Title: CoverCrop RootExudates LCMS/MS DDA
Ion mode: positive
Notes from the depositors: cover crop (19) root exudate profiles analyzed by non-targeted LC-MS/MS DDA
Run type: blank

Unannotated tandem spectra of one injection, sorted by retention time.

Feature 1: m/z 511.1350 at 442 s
Mz:189.053 ab:3
Mz:207.069 ab:19
Mz:222.154 ab:3
Mz:229.043 ab:4
Mz:265.108 ab:100
Mz:266.111 ab:16
Mz:284.800 ab:4
Mz:299.160 ab:6
Mz:335.149 ab:3
Mz:453.106 ab:4
Mz:454.113 ab:4

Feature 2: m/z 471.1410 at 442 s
Mz:143.048 ab:10
Mz:149.025 ab:86
Mz:176.111 ab:13
Mz:181.109 ab:10
Mz:189.054 ab:84
Mz:190.057 ab:10
Mz:207.070 ab:69
Mz:230.116 ab:8
Mz:247.099 ab:23
Mz:265.109 ab:16
Mz:266.111 ab:12
Mz:297.041 ab:100
Mz:298.037 ab:8
Mz:298.066 ab:8
Mz:337.065 ab:11
Mz:339.092 ab:9
Mz:344.048 ab:9
Mz:355.086 ab:63
Mz:356.091 ab:30
Mz:384.079 ab:10
Mz:413.123 ab:17
Mz:414.142 ab:8

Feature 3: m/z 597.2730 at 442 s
Mz:211.087 ab:41
Mz:221.137 ab:43
Mz:263.177 ab:38
Mz:285.159 ab:61
Mz:345.121 ab:43
Mz:364.148 ab:43
Mz:373.209 ab:76
Mz:394.694 ab:74
Mz:409.228 ab:42
Mz:419.022 ab:55
Mz:421.225 ab:38
Mz:430.235 ab:45
Mz:437.214 ab:92
Mz:437.228 ab:100
Mz:443.948 ab:45
Mz:500.268 ab:47
Mz:512.170 ab:68
Mz:516.225 ab:41
Mz:527.198 ab:43
Mz:553.389 ab:47
Mz:569.191 ab:61
Mz:588.537 ab:50

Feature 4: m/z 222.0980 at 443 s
Mz:95.088 ab:4
Mz:95.971 ab:4
Mz:106.077 ab:4
Mz:107.086 ab:9
Mz:148.182 ab:4
Mz:149.105 ab:4
Mz:165.068 ab:11
Mz:166.077 ab:4
Mz:179.086 ab:10
Mz:180.108 ab:7
Mz:192.081 ab:10
Mz:194.106 ab:7
Mz:205.092 ab:5
Mz:206.086 ab:4
Mz:206.098 ab:22
Mz:206.106 ab:11
Mz:207.104 ab:100
Mz:207.115 ab:17
Mz:208.109 ab:22
Mz:220.120 ab:10

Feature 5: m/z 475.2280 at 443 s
Mz:123.091 ab:49
Mz:126.950 ab:53
Mz:130.047 ab:55
Mz:204.055 ab:55
Mz:206.163 ab:57
Mz:211.064 ab:78
Mz:213.173 ab:73
Mz:235.125 ab:45
Mz:236.129 ab:67
Mz:266.130 ab:53
Mz:283.025 ab:53
Mz:289.146 ab:76
Mz:303.127 ab:49
Mz:315.119 ab:47
Mz:318.227 ab:67
Mz:346.079 ab:100
Mz:349.209 ab:51
Mz:351.940 ab:53
Mz:371.202 ab:59
Mz:373.679 ab:51
Mz:384.197 ab:71
Mz:466.721 ab:73

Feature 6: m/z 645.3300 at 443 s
Mz:112.111 ab:88
Mz:186.138 ab:70
Mz:222.121 ab:40
Mz:227.135 ab:40
Mz:257.140 ab:40
Mz:263.094 ab:38
Mz:291.039 ab:40
Mz:311.153 ab:42
Mz:337.148 ab:100
Mz:337.223 ab:62
Mz:360.776 ab:84
Mz:380.214 ab:70
Mz:401.212 ab:46
Mz:424.210 ab:44
Mz:429.248 ab:52
Mz:443.258 ab:52
Mz:497.213 ab:88
Mz:527.757 ab:48
Mz:559.125 ab:40
Mz:565.148 ab:40
Mz:593.261 ab:90
Mz:636.855 ab:44

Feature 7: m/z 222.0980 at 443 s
Mz:91.058 ab:4
Mz:165.069 ab:7
Mz:179.082 ab:3
Mz:191.076 ab:4
Mz:192.082 ab:4
Mz:203.104 ab:4
Mz:206.097 ab:23
Mz:207.106 ab:100
Mz:208.106 ab:5
Mz:208.116 ab:3
Mz:220.110 ab:3
Mz:220.118 ab:3

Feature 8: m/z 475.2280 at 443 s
Mz:72.082 ab:38
Mz:83.090 ab:33
Mz:147.052 ab:33
Mz:159.080 ab:31
Mz:191.132 ab:35
Mz:241.079 ab:36
Mz:247.147 ab:50
Mz:260.929 ab:28
Mz:276.134 ab:32
Mz:310.048 ab:38
Mz:324.848 ab:80
Mz:361.160 ab:60
Mz:364.668 ab:38
Mz:381.116 ab:28
Mz:390.206 ab:30
Mz:393.199 ab:35
Mz:395.121 ab:38
Mz:411.236 ab:63
Mz:434.237 ab:35
Mz:435.048 ab:28
Mz:457.244 ab:30
Mz:467.284 ab:100

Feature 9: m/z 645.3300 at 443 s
Mz:115.965 ab:51
Mz:240.099 ab:45
Mz:247.198 ab:47
Mz:327.159 ab:47
Mz:328.199 ab:43
Mz:329.995 ab:51
Mz:396.186 ab:43
Mz:409.292 ab:47
Mz:425.704 ab:43
Mz:427.085 ab:45
Mz:433.130 ab:100
Mz:435.085 ab:57
Mz:440.185 ab:47
Mz:465.260 ab:45
Mz:467.989 ab:47
Mz:523.956 ab:74
Mz:526.764 ab:53
Mz:540.933 ab:47
Mz:565.110 ab:45
Mz:601.203 ab:47
Mz:616.344 ab:43
Mz:636.841 ab:41

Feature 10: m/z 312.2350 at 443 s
Mz:91.052 ab:36
Mz:101.054 ab:28
Mz:111.083 ab:20
Mz:114.093 ab:20
Mz:131.101 ab:35
Mz:133.104 ab:43
Mz:139.036 ab:19
Mz:151.078 ab:48
Mz:155.009 ab:47
Mz:165.100 ab:23
Mz:172.087 ab:31
Mz:205.159 ab:20
Mz:214.069 ab:35
Mz:217.124 ab:20
Mz:242.201 ab:21
Mz:252.163 ab:20
Mz:270.223 ab:19
Mz:284.146 ab:21
Mz:294.227 ab:100
Mz:295.228 ab:24
Mz:296.241 ab:44
Mz:296.334 ab:25

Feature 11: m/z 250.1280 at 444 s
Mz:104.063 ab:7
Mz:105.070 ab:8
Mz:109.109 ab:18
Mz:117.069 ab:8
Mz:122.052 ab:8
Mz:137.064 ab:9
Mz:141.076 ab:7
Mz:144.101 ab:8
Mz:160.032 ab:9
Mz:162.044 ab:14
Mz:169.054 ab:10
Mz:208.092 ab:19
Mz:208.114 ab:19
Mz:221.129 ab:8
Mz:222.123 ab:16
Mz:232.124 ab:8
Mz:234.115 ab:10
Mz:234.135 ab:15
Mz:235.106 ab:10
Mz:235.133 ab:100
Mz:235.145 ab:40
Mz:236.147 ab:28

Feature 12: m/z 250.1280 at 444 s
Mz:91.053 ab:11
Mz:99.083 ab:39
Mz:105.072 ab:10
Mz:121.103 ab:10
Mz:125.073 ab:13
Mz:155.113 ab:10
Mz:158.919 ab:16
Mz:168.038 ab:17
Mz:190.081 ab:10
Mz:195.089 ab:16
Mz:208.134 ab:10
Mz:220.106 ab:18
Mz:220.121 ab:40
Mz:221.120 ab:18
Mz:222.128 ab:42
Mz:223.129 ab:18
Mz:232.962 ab:16
Mz:234.126 ab:43
Mz:235.138 ab:100
Mz:236.042 ab:13
Mz:236.132 ab:12
Mz:236.146 ab:18

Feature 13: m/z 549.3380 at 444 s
Mz:247.113 ab:45
Mz:267.128 ab:40
Mz:287.147 ab:38
Mz:343.187 ab:75
Mz:350.165 ab:42
Mz:351.245 ab:100
Mz:358.110 ab:72
Mz:361.218 ab:64
Mz:379.137 ab:57
Mz:415.106 ab:47
Mz:419.258 ab:43
Mz:444.958 ab:40
Mz:455.257 ab:40
Mz:462.154 ab:51
Mz:462.901 ab:42
Mz:466.446 ab:45
Mz:468.657 ab:42
Mz:472.215 ab:43
Mz:472.735 ab:42
Mz:487.271 ab:47
Mz:515.759 ab:51
Mz:526.278 ab:49

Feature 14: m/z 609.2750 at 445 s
Mz:142.959 ab:80
Mz:229.176 ab:44
Mz:252.198 ab:61
Mz:257.992 ab:34
Mz:296.220 ab:32
Mz:307.275 ab:61
Mz:321.249 ab:31
Mz:342.185 ab:42
Mz:398.194 ab:90
Mz:405.158 ab:34
Mz:421.193 ab:35
Mz:423.196 ab:41
Mz:435.200 ab:31
Mz:451.891 ab:49
Mz:473.212 ab:39
Mz:488.345 ab:46
Mz:511.298 ab:100
Mz:563.250 ab:39
Mz:572.827 ab:32
Mz:591.234 ab:68
Mz:593.151 ab:31
Mz:597.346 ab:51

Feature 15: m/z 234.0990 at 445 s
Mz:78.037 ab:12
Mz:93.072 ab:13
Mz:105.077 ab:12
Mz:109.063 ab:12
Mz:110.979 ab:12
Mz:115.060 ab:16
Mz:121.088 ab:16
Mz:129.071 ab:20
Mz:130.066 ab:13
Mz:131.066 ab:13
Mz:148.944 ab:12
Mz:149.064 ab:13
Mz:174.132 ab:13
Mz:175.153 ab:17
Mz:175.913 ab:13
Mz:178.074 ab:13
Mz:192.091 ab:86
Mz:194.094 ab:14
Mz:206.088 ab:31
Mz:206.099 ab:100
Mz:207.105 ab:12
Mz:232.119 ab:19

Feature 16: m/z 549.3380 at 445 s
Mz:117.968 ab:39
Mz:254.136 ab:36
Mz:254.208 ab:46
Mz:287.085 ab:37
Mz:298.175 ab:36
Mz:307.127 ab:100
Mz:349.192 ab:50
Mz:357.687 ab:42
Mz:369.280 ab:43
Mz:372.218 ab:39
Mz:381.239 ab:37
Mz:400.241 ab:41
Mz:409.277 ab:49
Mz:421.160 ab:42
Mz:424.204 ab:43
Mz:426.225 ab:37
Mz:426.937 ab:39
Mz:499.246 ab:50
Mz:515.255 ab:75
Mz:521.771 ab:59
Mz:532.792 ab:53
Mz:541.776 ab:37

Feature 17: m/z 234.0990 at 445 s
Mz:79.055 ab:11
Mz:95.083 ab:9
Mz:102.020 ab:7
Mz:107.051 ab:7
Mz:107.073 ab:7
Mz:119.092 ab:11
Mz:131.038 ab:9
Mz:149.102 ab:10
Mz:149.978 ab:11
Mz:152.148 ab:12
Mz:176.153 ab:7
Mz:177.095 ab:17
Mz:178.077 ab:22
Mz:192.076 ab:11
Mz:192.093 ab:15
Mz:202.074 ab:8
Mz:204.109 ab:16
Mz:206.097 ab:100
Mz:207.094 ab:14
Mz:207.145 ab:12
Mz:218.090 ab:11
Mz:218.108 ab:11

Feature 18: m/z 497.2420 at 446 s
Mz:87.045 ab:33
Mz:93.067 ab:34
Mz:116.068 ab:46
Mz:137.048 ab:39
Mz:140.107 ab:39
Mz:165.046 ab:100
Mz:181.065 ab:51
Mz:189.166 ab:39
Mz:191.127 ab:34
Mz:219.147 ab:49
Mz:233.125 ab:36
Mz:250.177 ab:46
Mz:265.107 ab:43
Mz:287.077 ab:41
Mz:332.171 ab:36
Mz:335.861 ab:51
Mz:344.004 ab:66
Mz:415.085 ab:36
Mz:416.949 ab:34
Mz:429.200 ab:56
Mz:468.298 ab:46
Mz:470.239 ab:46

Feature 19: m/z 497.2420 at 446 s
Mz:122.062 ab:68
Mz:124.112 ab:31
Mz:135.083 ab:33
Mz:178.085 ab:51
Mz:199.113 ab:28
Mz:215.093 ab:36
Mz:222.077 ab:82
Mz:224.086 ab:28
Mz:243.102 ab:33
Mz:244.129 ab:28
Mz:288.205 ab:41
Mz:297.150 ab:57
Mz:301.177 ab:47
Mz:316.152 ab:28
Mz:335.098 ab:43
Mz:360.836 ab:31
Mz:363.232 ab:33
Mz:408.768 ab:30
Mz:457.315 ab:40
Mz:480.318 ab:36
Mz:488.380 ab:31
Mz:497.237 ab:100

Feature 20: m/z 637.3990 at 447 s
Mz:212.149 ab:58
Mz:217.112 ab:34
Mz:263.947 ab:40
Mz:307.167 ab:45
Mz:325.163 ab:34
Mz:329.656 ab:56
Mz:339.186 ab:37
Mz:406.181 ab:65
Mz:435.897 ab:44
Mz:450.210 ab:44
Mz:491.084 ab:39
Mz:508.990 ab:39
Mz:533.286 ab:100
Mz:539.171 ab:35
Mz:547.251 ab:35
Mz:558.255 ab:37
Mz:560.220 ab:42
Mz:561.203 ab:71
Mz:564.217 ab:34
Mz:575.833 ab:68
Mz:599.249 ab:40
Mz:620.378 ab:50

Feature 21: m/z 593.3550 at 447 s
Mz:134.102 ab:14
Mz:151.912 ab:15
Mz:167.078 ab:14
Mz:225.153 ab:12
Mz:238.064 ab:16
Mz:241.145 ab:24
Mz:283.119 ab:13
Mz:284.232 ab:14
Mz:294.166 ab:15
Mz:317.133 ab:52
Mz:325.942 ab:14
Mz:375.163 ab:13
Mz:383.887 ab:13
Mz:430.086 ab:23
Mz:471.984 ab:15
Mz:490.772 ab:13
Mz:492.966 ab:13
Mz:510.299 ab:100
Mz:512.061 ab:21
Mz:529.454 ab:14
Mz:564.327 ab:38
Mz:593.350 ab:36

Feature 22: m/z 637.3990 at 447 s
Mz:118.071 ab:6
Mz:166.941 ab:6
Mz:184.020 ab:6
Mz:206.020 ab:8
Mz:227.189 ab:8
Mz:257.986 ab:6
Mz:279.195 ab:6
Mz:303.156 ab:6
Mz:307.204 ab:10
Mz:316.068 ab:13
Mz:317.144 ab:7
Mz:335.234 ab:6
Mz:379.096 ab:6
Mz:393.132 ab:7
Mz:397.727 ab:16
Mz:461.222 ab:12
Mz:467.251 ab:6
Mz:475.557 ab:8
Mz:481.250 ab:7
Mz:500.765 ab:8
Mz:555.992 ab:8
Mz:637.396 ab:100

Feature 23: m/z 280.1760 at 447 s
Mz:67.058 ab:19
Mz:81.076 ab:13
Mz:93.072 ab:26
Mz:95.087 ab:83
Mz:95.094 ab:33
Mz:97.062 ab:9
Mz:98.106 ab:10
Mz:121.102 ab:23
Mz:123.077 ab:13
Mz:125.066 ab:9
Mz:135.113 ab:13
Mz:138.053 ab:10
Mz:159.116 ab:11
Mz:194.111 ab:17
Mz:201.045 ab:9
Mz:201.054 ab:15
Mz:202.057 ab:100
Mz:208.116 ab:9
Mz:210.128 ab:9
Mz:251.166 ab:11
Mz:265.190 ab:18
Mz:280.177 ab:16

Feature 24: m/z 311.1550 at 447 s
Mz:84.966 ab:7
Mz:91.064 ab:26
Mz:107.083 ab:6
Mz:107.091 ab:5
Mz:111.044 ab:5
Mz:121.069 ab:11
Mz:142.982 ab:6
Mz:153.054 ab:10
Mz:163.120 ab:5
Mz:172.133 ab:7
Mz:175.076 ab:5
Mz:180.886 ab:6
Mz:209.087 ab:5
Mz:209.117 ab:100
Mz:237.119 ab:29
Mz:239.964 ab:5
Mz:254.047 ab:6
Mz:265.126 ab:7
Mz:270.133 ab:5
Mz:272.311 ab:6
Mz:294.213 ab:8
Mz:296.160 ab:5

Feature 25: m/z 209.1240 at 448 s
Mz:81.075 ab:9
Mz:84.954 ab:17
Mz:84.960 ab:22
Mz:84.968 ab:22
Mz:85.966 ab:11
Mz:101.961 ab:10
Mz:138.008 ab:11
Mz:144.072 ab:11
Mz:165.068 ab:10
Mz:165.075 ab:10
Mz:167.085 ab:16
Mz:179.106 ab:100
Mz:181.095 ab:15
Mz:193.082 ab:11
Mz:193.091 ab:9
Mz:193.122 ab:59
Mz:193.132 ab:24
Mz:194.091 ab:24
Mz:194.119 ab:19
Mz:194.127 ab:74
Mz:194.139 ab:45
Mz:195.118 ab:13

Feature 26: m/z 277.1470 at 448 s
Mz:79.056 ab:16
Mz:109.057 ab:16
Mz:133.102 ab:16
Mz:133.915 ab:34
Mz:133.925 ab:37
Mz:149.023 ab:100
Mz:149.062 ab:19
Mz:150.020 ab:25
Mz:161.112 ab:16
Mz:177.059 ab:17
Mz:178.087 ab:40
Mz:195.917 ab:23
Mz:201.043 ab:22
Mz:201.052 ab:74
Mz:202.138 ab:28
Mz:206.135 ab:26
Mz:217.097 ab:24
Mz:220.104 ab:19
Mz:231.206 ab:19
Mz:235.177 ab:28
Mz:262.142 ab:16
Mz:262.161 ab:44

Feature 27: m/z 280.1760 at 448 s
Mz:83.090 ab:16
Mz:93.071 ab:7
Mz:95.085 ab:100
Mz:96.090 ab:8
Mz:100.113 ab:11
Mz:107.082 ab:15
Mz:107.088 ab:11
Mz:107.094 ab:6
Mz:109.100 ab:8
Mz:121.100 ab:7
Mz:123.082 ab:24
Mz:135.113 ab:6
Mz:181.121 ab:7
Mz:196.116 ab:10
Mz:197.100 ab:6
Mz:201.050 ab:30
Mz:202.050 ab:59
Mz:224.140 ab:8
Mz:237.145 ab:10
Mz:237.169 ab:6
Mz:265.184 ab:10
Mz:280.178 ab:14

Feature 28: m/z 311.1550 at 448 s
Mz:91.056 ab:22
Mz:91.062 ab:15
Mz:93.071 ab:14
Mz:109.071 ab:11
Mz:113.986 ab:14
Mz:120.093 ab:25
Mz:153.052 ab:26
Mz:163.113 ab:12
Mz:181.115 ab:12
Mz:181.124 ab:22
Mz:183.115 ab:12
Mz:187.124 ab:14
Mz:189.175 ab:15
Mz:191.105 ab:13
Mz:191.114 ab:20
Mz:194.988 ab:12
Mz:203.148 ab:13
Mz:209.118 ab:100
Mz:222.849 ab:12
Mz:230.195 ab:14
Mz:285.167 ab:18
Mz:290.153 ab:23

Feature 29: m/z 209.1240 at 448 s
Mz:84.961 ab:19
Mz:93.070 ab:6
Mz:94.074 ab:6
Mz:97.067 ab:8
Mz:107.092 ab:6
Mz:151.022 ab:5
Mz:152.076 ab:6
Mz:152.106 ab:7
Mz:159.105 ab:10
Mz:164.094 ab:7
Mz:165.071 ab:7
Mz:166.068 ab:6
Mz:179.087 ab:7
Mz:179.111 ab:38
Mz:192.089 ab:11
Mz:193.118 ab:11
Mz:193.130 ab:11
Mz:194.113 ab:7
Mz:194.123 ab:29
Mz:194.133 ab:100
Mz:207.043 ab:10
Mz:209.124 ab:7

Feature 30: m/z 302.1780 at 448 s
Mz:91.060 ab:31
Mz:102.055 ab:23
Mz:116.073 ab:24
Mz:132.082 ab:30
Mz:133.107 ab:73
Mz:135.094 ab:19
Mz:146.097 ab:19
Mz:149.115 ab:24
Mz:161.070 ab:18
Mz:169.100 ab:27
Mz:169.110 ab:31
Mz:183.124 ab:25
Mz:201.135 ab:22
Mz:202.133 ab:40
Mz:203.073 ab:27
Mz:244.033 ab:23
Mz:250.094 ab:24
Mz:258.038 ab:19
Mz:258.197 ab:29
Mz:284.200 ab:19
Mz:284.225 ab:32
Mz:284.239 ab:100

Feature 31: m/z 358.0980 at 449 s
Mz:105.039 ab:43
Mz:121.105 ab:37
Mz:136.083 ab:41
Mz:153.084 ab:37
Mz:155.982 ab:44
Mz:165.079 ab:33
Mz:214.068 ab:35
Mz:227.071 ab:33
Mz:227.082 ab:33
Mz:229.105 ab:55
Mz:229.142 ab:55
Mz:230.898 ab:51
Mz:235.034 ab:52
Mz:259.181 ab:43
Mz:297.106 ab:100
Mz:297.122 ab:59
Mz:300.041 ab:72
Mz:312.206 ab:37
Mz:315.192 ab:35
Mz:317.130 ab:80
Mz:340.204 ab:40
Mz:340.299 ab:35

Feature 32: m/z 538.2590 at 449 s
Mz:89.058 ab:52
Mz:105.071 ab:26
Mz:133.095 ab:24
Mz:193.111 ab:31
Mz:216.168 ab:23
Mz:227.064 ab:23
Mz:266.078 ab:38
Mz:290.969 ab:25
Mz:341.108 ab:32
Mz:345.119 ab:33
Mz:393.017 ab:28
Mz:407.265 ab:36
Mz:408.946 ab:30
Mz:410.228 ab:28
Mz:440.284 ab:28
Mz:442.140 ab:25
Mz:462.325 ab:30
Mz:516.793 ab:72
Mz:529.267 ab:43
Mz:529.298 ab:44
Mz:529.783 ab:25
Mz:535.320 ab:100

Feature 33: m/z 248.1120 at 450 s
Mz:93.063 ab:24
Mz:93.070 ab:76
Mz:113.991 ab:30
Mz:128.975 ab:20
Mz:137.044 ab:18
Mz:137.100 ab:35
Mz:142.082 ab:21
Mz:144.095 ab:19
Mz:148.077 ab:24
Mz:149.033 ab:36
Mz:161.055 ab:40
Mz:171.123 ab:41
Mz:177.153 ab:19
Mz:189.077 ab:100
Mz:191.074 ab:22
Mz:203.091 ab:31
Mz:204.094 ab:29
Mz:206.100 ab:33
Mz:218.093 ab:33
Mz:219.112 ab:37
Mz:221.092 ab:24
Mz:231.101 ab:19

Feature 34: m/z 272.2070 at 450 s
Mz:116.066 ab:46
Mz:116.977 ab:66
Mz:160.110 ab:68
Mz:161.130 ab:86
Mz:163.138 ab:39
Mz:164.053 ab:53
Mz:172.115 ab:66
Mz:184.125 ab:66
Mz:184.904 ab:39
Mz:188.083 ab:46
Mz:188.117 ab:42
Mz:202.162 ab:54
Mz:204.129 ab:39
Mz:206.105 ab:38
Mz:211.096 ab:40
Mz:212.085 ab:70
Mz:221.132 ab:40
Mz:228.177 ab:82
Mz:230.148 ab:100
Mz:230.173 ab:50
Mz:254.146 ab:39
Mz:256.204 ab:42

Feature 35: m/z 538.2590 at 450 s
Mz:73.032 ab:53
Mz:173.078 ab:57
Mz:177.089 ab:38
Mz:213.218 ab:100
Mz:225.021 ab:85
Mz:231.137 ab:47
Mz:249.030 ab:40
Mz:293.125 ab:47
Mz:295.993 ab:38
Mz:310.141 ab:41
Mz:327.140 ab:45
Mz:366.172 ab:47
Mz:390.673 ab:57
Mz:397.716 ab:75
Mz:419.164 ab:68
Mz:429.138 ab:40
Mz:432.123 ab:45
Mz:472.134 ab:55
Mz:481.261 ab:62
Mz:485.248 ab:45
Mz:511.238 ab:40
Mz:522.257 ab:57

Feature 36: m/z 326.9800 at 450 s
Mz:80.967 ab:3
Mz:80.973 ab:14
Mz:80.982 ab:3
Mz:98.983 ab:100
Mz:117.074 ab:4
Mz:135.116 ab:2
Mz:141.137 ab:4
Mz:156.991 ab:3
Mz:164.083 ab:4
Mz:178.132 ab:3
Mz:183.122 ab:3
Mz:196.077 ab:3
Mz:217.899 ab:4
Mz:235.172 ab:3
Mz:236.145 ab:3
Mz:241.113 ab:3
Mz:251.131 ab:4
Mz:256.160 ab:3
Mz:266.059 ab:3
Mz:271.212 ab:5
Mz:283.106 ab:5
Mz:310.348 ab:3

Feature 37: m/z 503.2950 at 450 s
Mz:113.987 ab:57
Mz:179.103 ab:55
Mz:234.072 ab:40
Mz:264.211 ab:100
Mz:268.820 ab:62
Mz:282.222 ab:68
Mz:284.201 ab:62
Mz:317.806 ab:42
Mz:319.182 ab:40
Mz:340.097 ab:49
Mz:364.167 ab:40
Mz:371.064 ab:40
Mz:389.156 ab:62
Mz:391.085 ab:55
Mz:393.153 ab:42
Mz:404.211 ab:55
Mz:407.283 ab:40
Mz:421.197 ab:57
Mz:421.230 ab:53
Mz:422.093 ab:45
Mz:431.706 ab:47
Mz:467.299 ab:49

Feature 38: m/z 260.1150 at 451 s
Mz:93.058 ab:16
Mz:105.074 ab:9
Mz:129.010 ab:12
Mz:134.062 ab:6
Mz:134.094 ab:11
Mz:136.931 ab:12
Mz:136.942 ab:6
Mz:146.093 ab:10
Mz:155.050 ab:6
Mz:171.120 ab:8
Mz:176.115 ab:9
Mz:194.894 ab:6
Mz:203.129 ab:7
Mz:206.098 ab:6
Mz:207.088 ab:8
Mz:233.062 ab:6
Mz:243.111 ab:8
Mz:243.190 ab:10
Mz:244.111 ab:12
Mz:245.121 ab:100
Mz:245.134 ab:17
Mz:246.119 ab:14

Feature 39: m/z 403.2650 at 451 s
Mz:69.073 ab:50
Mz:121.101 ab:50
Mz:125.096 ab:55
Mz:143.070 ab:55
Mz:144.996 ab:55
Mz:181.072 ab:52
Mz:181.084 ab:70
Mz:213.202 ab:60
Mz:220.077 ab:75
Mz:226.088 ab:60
Mz:234.054 ab:92
Mz:252.115 ab:90
Mz:272.198 ab:52
Mz:293.189 ab:55
Mz:294.217 ab:62
Mz:303.096 ab:62
Mz:317.061 ab:100
Mz:329.119 ab:85
Mz:363.036 ab:58
Mz:363.218 ab:97
Mz:384.256 ab:85
Mz:386.257 ab:58

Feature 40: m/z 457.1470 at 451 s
Mz:101.063 ab:11
Mz:105.075 ab:6
Mz:146.051 ab:6
Mz:224.057 ab:10
Mz:225.138 ab:6
Mz:233.113 ab:8
Mz:246.111 ab:7
Mz:255.085 ab:6
Mz:274.194 ab:25
Mz:285.143 ab:6
Mz:287.094 ab:7
Mz:297.048 ab:6
Mz:298.129 ab:6
Mz:314.195 ab:8
Mz:323.159 ab:10
Mz:351.142 ab:100
Mz:355.128 ab:6
Mz:384.228 ab:6
Mz:408.759 ab:7
Mz:417.184 ab:12
Mz:422.222 ab:10
Mz:440.291 ab:11

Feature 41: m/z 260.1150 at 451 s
Mz:84.051 ab:23
Mz:91.051 ab:29
Mz:105.039 ab:18
Mz:118.072 ab:22
Mz:118.923 ab:18
Mz:143.079 ab:30
Mz:148.075 ab:17
Mz:163.131 ab:26
Mz:164.149 ab:31
Mz:175.061 ab:20
Mz:176.110 ab:18
Mz:177.059 ab:17
Mz:189.077 ab:20
Mz:189.096 ab:18
Mz:201.045 ab:27
Mz:231.101 ab:20
Mz:243.096 ab:20
Mz:244.112 ab:64
Mz:245.112 ab:30
Mz:245.126 ab:100
Mz:246.116 ab:27
Mz:260.117 ab:45

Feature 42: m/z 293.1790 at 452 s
Mz:83.086 ab:25
Mz:115.967 ab:22
Mz:121.077 ab:38
Mz:125.058 ab:36
Mz:134.108 ab:27
Mz:145.067 ab:26
Mz:145.108 ab:23
Mz:147.011 ab:23
Mz:147.121 ab:23
Mz:151.102 ab:22
Mz:173.134 ab:22
Mz:201.167 ab:22
Mz:205.203 ab:31
Mz:209.123 ab:22
Mz:222.116 ab:22
Mz:236.096 ab:59
Mz:238.173 ab:100
Mz:253.091 ab:28
Mz:257.205 ab:22
Mz:264.182 ab:38
Mz:265.188 ab:26
Mz:278.188 ab:23

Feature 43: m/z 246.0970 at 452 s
Mz:95.088 ab:2
Mz:124.088 ab:19
Mz:191.095 ab:2
Mz:230.095 ab:21
Mz:230.105 ab:8
Mz:230.117 ab:3
Mz:231.103 ab:100
Mz:232.105 ab:7
Mz:239.119 ab:2

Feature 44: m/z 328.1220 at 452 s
Mz:80.964 ab:8
Mz:80.978 ab:5
Mz:81.067 ab:5
Mz:98.986 ab:100
Mz:128.050 ab:7
Mz:130.891 ab:11
Mz:155.147 ab:7
Mz:158.083 ab:8
Mz:217.103 ab:5
Mz:226.109 ab:9
Mz:234.973 ab:6
Mz:236.033 ab:5
Mz:241.087 ab:5
Mz:257.194 ab:9
Mz:268.166 ab:6
Mz:269.178 ab:5
Mz:282.110 ab:5
Mz:282.169 ab:7
Mz:287.091 ab:5
Mz:310.211 ab:13
Mz:310.321 ab:9
Mz:311.278 ab:5

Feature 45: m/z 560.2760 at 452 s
Mz:89.065 ab:83
Mz:97.073 ab:67
Mz:266.137 ab:28
Mz:269.135 ab:39
Mz:311.206 ab:40
Mz:328.109 ab:51
Mz:331.187 ab:56
Mz:373.239 ab:35
Mz:374.081 ab:61
Mz:388.122 ab:29
Mz:388.758 ab:80
Mz:418.130 ab:29
Mz:446.271 ab:31
Mz:458.839 ab:73
Mz:461.216 ab:45
Mz:472.269 ab:35
Mz:497.786 ab:32
Mz:531.286 ab:38
Mz:541.012 ab:51
Mz:551.281 ab:31
Mz:551.316 ab:35
Mz:551.799 ab:100

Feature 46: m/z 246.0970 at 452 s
Mz:77.038 ab:7
Mz:120.059 ab:5
Mz:124.087 ab:22
Mz:124.096 ab:11
Mz:133.101 ab:7
Mz:134.061 ab:5
Mz:147.013 ab:5
Mz:163.006 ab:4
Mz:165.081 ab:11
Mz:173.141 ab:9
Mz:189.081 ab:7
Mz:189.117 ab:5
Mz:204.092 ab:7
Mz:205.102 ab:5
Mz:215.089 ab:10
Mz:218.207 ab:6
Mz:226.139 ab:6
Mz:230.091 ab:44
Mz:230.104 ab:51
Mz:231.105 ab:100
Mz:231.118 ab:22
Mz:232.106 ab:20

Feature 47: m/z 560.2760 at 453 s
Mz:91.067 ab:49
Mz:130.053 ab:37
Mz:142.099 ab:37
Mz:210.101 ab:98
Mz:245.143 ab:44
Mz:324.739 ab:42
Mz:336.188 ab:39
Mz:373.220 ab:39
Mz:373.238 ab:47
Mz:397.227 ab:39
Mz:424.233 ab:37
Mz:461.215 ab:53
Mz:502.209 ab:42
Mz:515.180 ab:70
Mz:525.386 ab:88
Mz:528.254 ab:54
Mz:531.260 ab:74
Mz:531.284 ab:42
Mz:531.803 ab:100
Mz:532.275 ab:40
Mz:551.285 ab:44
Mz:551.794 ab:44

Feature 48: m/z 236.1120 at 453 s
Mz:67.057 ab:5
Mz:95.053 ab:5
Mz:105.068 ab:4
Mz:113.941 ab:10
Mz:120.089 ab:5
Mz:134.052 ab:5
Mz:135.034 ab:8
Mz:135.118 ab:5
Mz:177.047 ab:4
Mz:181.118 ab:7
Mz:187.045 ab:5
Mz:196.119 ab:9
Mz:206.103 ab:7
Mz:207.091 ab:11
Mz:207.105 ab:14
Mz:220.103 ab:4
Mz:221.029 ab:5
Mz:221.120 ab:100
Mz:222.124 ab:12
Mz:233.103 ab:4
Mz:233.132 ab:5
Mz:234.131 ab:7

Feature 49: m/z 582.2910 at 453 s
Mz:243.112 ab:39
Mz:253.114 ab:28
Mz:264.047 ab:28
Mz:301.131 ab:41
Mz:325.121 ab:38
Mz:334.217 ab:31
Mz:380.979 ab:75
Mz:387.230 ab:31
Mz:396.278 ab:38
Mz:411.031 ab:28
Mz:419.046 ab:28
Mz:421.060 ab:28
Mz:426.120 ab:34
Mz:437.216 ab:28
Mz:453.302 ab:35
Mz:503.233 ab:81
Mz:507.329 ab:33
Mz:518.214 ab:50
Mz:541.297 ab:32
Mz:553.290 ab:70
Mz:553.311 ab:56
Mz:554.294 ab:100

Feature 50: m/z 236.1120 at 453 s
Mz:93.008 ab:8
Mz:93.064 ab:10
Mz:107.987 ab:8
Mz:108.963 ab:11
Mz:121.096 ab:9
Mz:135.075 ab:8
Mz:137.048 ab:14
Mz:145.067 ab:7
Mz:148.023 ab:8
Mz:149.041 ab:15
Mz:149.092 ab:7
Mz:154.975 ab:7
Mz:163.061 ab:11
Mz:167.095 ab:9
Mz:191.086 ab:8
Mz:206.094 ab:17
Mz:206.110 ab:19
Mz:207.099 ab:10
Mz:208.115 ab:17
Mz:220.110 ab:16
Mz:221.120 ab:100
Mz:222.273 ab:8

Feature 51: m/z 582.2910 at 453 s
Mz:127.038 ab:31
Mz:140.067 ab:34
Mz:165.076 ab:31
Mz:236.133 ab:31
Mz:248.904 ab:31
Mz:267.106 ab:38
Mz:267.144 ab:31
Mz:282.130 ab:30
Mz:287.162 ab:31
Mz:301.705 ab:36
Mz:324.129 ab:45
Mz:337.126 ab:66
Mz:338.133 ab:38
Mz:347.101 ab:44
Mz:377.179 ab:33
Mz:395.074 ab:33
Mz:421.027 ab:31
Mz:492.215 ab:39
Mz:517.782 ab:36
Mz:523.217 ab:39
Mz:553.806 ab:100
Mz:565.283 ab:34

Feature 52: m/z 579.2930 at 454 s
Mz:133.091 ab:15
Mz:166.098 ab:18
Mz:217.125 ab:17
Mz:251.113 ab:7
Mz:251.120 ab:10
Mz:261.140 ab:21
Mz:346.694 ab:9
Mz:393.188 ab:7
Mz:395.217 ab:9
Mz:400.163 ab:7
Mz:403.227 ab:8
Mz:452.250 ab:8
Mz:470.127 ab:8
Mz:538.213 ab:7
Mz:550.286 ab:7
Mz:550.787 ab:7
Mz:553.270 ab:11
Mz:557.705 ab:7
Mz:563.323 ab:19
Mz:570.808 ab:14
Mz:572.540 ab:8
Mz:579.300 ab:100

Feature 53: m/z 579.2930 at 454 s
Mz:126.985 ab:6
Mz:130.081 ab:6
Mz:139.916 ab:9
Mz:237.136 ab:6
Mz:251.162 ab:7
Mz:306.676 ab:7
Mz:339.129 ab:7
Mz:346.190 ab:16
Mz:372.200 ab:9
Mz:407.226 ab:17
Mz:432.343 ab:9
Mz:442.879 ab:6
Mz:476.099 ab:23
Mz:480.758 ab:12
Mz:507.663 ab:10
Mz:532.812 ab:6
Mz:532.972 ab:6
Mz:544.300 ab:7
Mz:550.279 ab:17
Mz:550.296 ab:12
Mz:570.800 ab:6
Mz:579.292 ab:100

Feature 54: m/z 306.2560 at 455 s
Mz:85.029 ab:9
Mz:95.089 ab:15
Mz:100.107 ab:13
Mz:125.104 ab:41
Mz:125.111 ab:100
Mz:126.110 ab:15
Mz:142.136 ab:27
Mz:142.146 ab:9
Mz:180.080 ab:9
Mz:204.091 ab:8
Mz:205.053 ab:17
Mz:222.057 ab:8
Mz:224.216 ab:63
Mz:224.231 ab:20
Mz:232.179 ab:9
Mz:248.070 ab:15
Mz:259.169 ab:7
Mz:262.261 ab:11
Mz:265.134 ab:7
Mz:265.155 ab:13
Mz:271.205 ab:8
Mz:279.165 ab:9

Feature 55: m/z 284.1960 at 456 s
Mz:69.997 ab:14
Mz:79.058 ab:15
Mz:97.105 ab:13
Mz:100.113 ab:26
Mz:107.083 ab:16
Mz:124.113 ab:66
Mz:125.095 ab:32
Mz:135.085 ab:9
Mz:142.120 ab:9
Mz:143.089 ab:9
Mz:152.108 ab:100
Mz:153.109 ab:14
Mz:171.125 ab:17
Mz:179.064 ab:14
Mz:239.067 ab:11
Mz:240.178 ab:14
Mz:241.174 ab:9
Mz:242.159 ab:17
Mz:266.148 ab:11
Mz:266.188 ab:26
Mz:267.194 ab:15
Mz:284.199 ab:18

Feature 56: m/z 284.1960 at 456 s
Mz:79.057 ab:75
Mz:83.081 ab:28
Mz:83.092 ab:65
Mz:100.114 ab:32
Mz:107.090 ab:45
Mz:121.113 ab:31
Mz:124.113 ab:99
Mz:125.098 ab:34
Mz:133.108 ab:27
Mz:147.117 ab:23
Mz:152.105 ab:100
Mz:152.114 ab:96
Mz:175.144 ab:34
Mz:212.143 ab:26
Mz:224.158 ab:17
Mz:225.131 ab:21
Mz:226.153 ab:24
Mz:240.189 ab:20
Mz:266.196 ab:40
Mz:266.206 ab:18
Mz:267.144 ab:22
Mz:284.195 ab:37

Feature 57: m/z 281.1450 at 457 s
Mz:113.060 ab:4
Mz:123.079 ab:35
Mz:123.086 ab:17
Mz:123.994 ab:9
Mz:124.088 ab:3
Mz:165.092 ab:100
Mz:165.105 ab:14
Mz:166.099 ab:15
Mz:198.933 ab:4
Mz:202.060 ab:4
Mz:208.114 ab:8
Mz:221.155 ab:19
Mz:222.138 ab:4
Mz:226.164 ab:6
Mz:238.127 ab:4
Mz:238.158 ab:7
Mz:239.139 ab:5
Mz:250.095 ab:3
Mz:253.140 ab:6
Mz:263.086 ab:5
Mz:264.168 ab:4
Mz:274.915 ab:5

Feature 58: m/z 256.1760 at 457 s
Mz:86.064 ab:13
Mz:91.058 ab:12
Mz:95.061 ab:14
Mz:110.078 ab:10
Mz:115.058 ab:7
Mz:143.080 ab:7
Mz:179.086 ab:8
Mz:184.114 ab:14
Mz:185.122 ab:78
Mz:185.130 ab:19
Mz:198.126 ab:12
Mz:199.134 ab:100
Mz:200.139 ab:15
Mz:208.107 ab:8
Mz:208.119 ab:18
Mz:210.101 ab:7
Mz:212.145 ab:14
Mz:213.078 ab:12
Mz:238.157 ab:31
Mz:241.181 ab:29
Mz:242.115 ab:12
Mz:256.172 ab:20

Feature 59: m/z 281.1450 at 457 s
Mz:69.074 ab:21
Mz:123.080 ab:100
Mz:123.086 ab:29
Mz:124.014 ab:24
Mz:159.099 ab:20
Mz:163.106 ab:27
Mz:165.092 ab:69
Mz:165.100 ab:38
Mz:166.099 ab:20
Mz:173.064 ab:48
Mz:194.103 ab:19
Mz:196.113 ab:17
Mz:198.127 ab:31
Mz:202.053 ab:18
Mz:224.142 ab:19
Mz:236.151 ab:23
Mz:238.160 ab:25
Mz:239.128 ab:18
Mz:239.167 ab:49
Mz:241.156 ab:23
Mz:263.118 ab:18
Mz:263.171 ab:25

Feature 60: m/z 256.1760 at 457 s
Mz:108.086 ab:18
Mz:131.094 ab:44
Mz:144.088 ab:13
Mz:156.085 ab:25
Mz:157.105 ab:20
Mz:185.116 ab:38
Mz:185.126 ab:100
Mz:186.125 ab:28
Mz:196.117 ab:21
Mz:198.137 ab:15
Mz:199.125 ab:16
Mz:199.135 ab:50
Mz:208.116 ab:19
Mz:209.120 ab:17
Mz:223.138 ab:16
Mz:224.121 ab:13
Mz:226.157 ab:21
Mz:227.164 ab:17
Mz:238.161 ab:67
Mz:241.178 ab:41
Mz:241.192 ab:46
Mz:256.176 ab:17

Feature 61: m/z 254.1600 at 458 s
Mz:67.056 ab:49
Mz:84.094 ab:53
Mz:92.063 ab:41
Mz:114.952 ab:28
Mz:127.081 ab:29
Mz:127.118 ab:61
Mz:158.104 ab:38
Mz:171.110 ab:100
Mz:183.084 ab:30
Mz:195.106 ab:30
Mz:196.119 ab:44
Mz:197.117 ab:29
Mz:204.194 ab:71
Mz:211.136 ab:89
Mz:224.135 ab:56
Mz:225.146 ab:63
Mz:225.155 ab:73
Mz:226.160 ab:32
Mz:236.143 ab:35
Mz:237.077 ab:63
Mz:238.085 ab:59
Mz:238.172 ab:37

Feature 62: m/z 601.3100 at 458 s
Mz:81.073 ab:26
Mz:89.062 ab:16
Mz:101.056 ab:32
Mz:143.075 ab:29
Mz:217.142 ab:23
Mz:280.136 ab:16
Mz:286.210 ab:19
Mz:303.850 ab:22
Mz:335.212 ab:17
Mz:398.222 ab:18
Mz:420.230 ab:25
Mz:444.126 ab:21
Mz:452.132 ab:15
Mz:557.815 ab:21
Mz:560.307 ab:26
Mz:561.896 ab:20
Mz:565.321 ab:20
Mz:570.774 ab:16
Mz:572.278 ab:27
Mz:572.813 ab:100
Mz:583.276 ab:18
Mz:592.333 ab:33

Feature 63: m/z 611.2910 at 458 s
Mz:139.083 ab:39
Mz:210.151 ab:33
Mz:211.096 ab:81
Mz:213.115 ab:37
Mz:249.220 ab:39
Mz:269.050 ab:52
Mz:301.106 ab:43
Mz:327.208 ab:49
Mz:363.189 ab:58
Mz:412.287 ab:48
Mz:423.188 ab:75
Mz:424.189 ab:36
Mz:427.198 ab:67
Mz:437.218 ab:100
Mz:437.231 ab:84
Mz:438.219 ab:84
Mz:440.815 ab:37
Mz:456.143 ab:39
Mz:465.299 ab:36
Mz:487.007 ab:36
Mz:487.265 ab:36
Mz:545.199 ab:37
